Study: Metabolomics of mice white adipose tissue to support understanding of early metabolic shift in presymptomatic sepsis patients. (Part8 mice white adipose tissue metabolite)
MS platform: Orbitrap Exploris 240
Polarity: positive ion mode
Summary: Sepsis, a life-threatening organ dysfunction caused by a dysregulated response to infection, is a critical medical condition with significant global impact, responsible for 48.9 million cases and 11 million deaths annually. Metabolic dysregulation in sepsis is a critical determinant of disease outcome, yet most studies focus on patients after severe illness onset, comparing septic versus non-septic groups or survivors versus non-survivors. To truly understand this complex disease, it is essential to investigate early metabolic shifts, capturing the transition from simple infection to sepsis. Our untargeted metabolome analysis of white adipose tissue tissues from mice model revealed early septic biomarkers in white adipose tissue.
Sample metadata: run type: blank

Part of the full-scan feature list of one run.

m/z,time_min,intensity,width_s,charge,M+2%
267.231,11.41,8.9e4,49,-,-
199.133,11.41,8.1e4,65,-,-
415.211,11.41,7.9e4,11,-,-
478.368,11.41,7.8e4,11,-,-
192.008,11.41,6.8e4,13,-,-
361.222,11.41,6.8e4,18,-,-
306.300,11.41,6.4e4,7,-,-
97.101,11.41,5.9e4,13,-,-
385.136,11.42,8.1e4,9,-,-
206.988,11.42,6.9e4,16,-,-
253.143,11.42,6.2e4,8,-,-
88.022,11.42,6.1e4,7,-,-
106.086,11.42,6.1e4,7,-,-
185.154,11.43,6.7e4,7,-,-
284.267,11.43,5.6e4,5,-,-
103.075,11.44,7.0e4,13,-,-
647.558,11.44,6.5e4,13,-,-
702.536,11.45,4.0e5,9,1,-
202.144,11.45,6.6e4,20,-,-
268.227,11.47,6.9e4,11,-,-
229.143,11.47,6.4e4,7,-,-
376.820,11.47,6.3e4,4,-,-
684.203,11.47,5.3e4,6,-,-
481.891,11.47,4.9e4,5,-,-
257.247,11.49,6.9e4,6,-,-
168.102,11.49,6.8e4,11,-,-
469.296,11.49,6.7e4,7,-,-
93.070,11.49,6.3e4,5,-,-
615.487,11.50,2.3e5,9,-,-
579.362,11.50,8.0e4,31,-,-
246.243,11.50,6.6e4,12,-,-
246.178,11.51,6.4e4,18,-,-
148.097,11.51,5.3e4,7,-,-
631.393,11.52,8.3e4,34,-,-
492.364,11.52,6.6e4,11,-,-
225.185,11.52,6.2e4,6,-,-
328.011,11.52,6.1e4,9,-,-
287.269,11.53,7.8e4,10,-,-
481.817,11.53,6.5e4,8,-,-
549.507,11.53,6.3e4,6,-,-
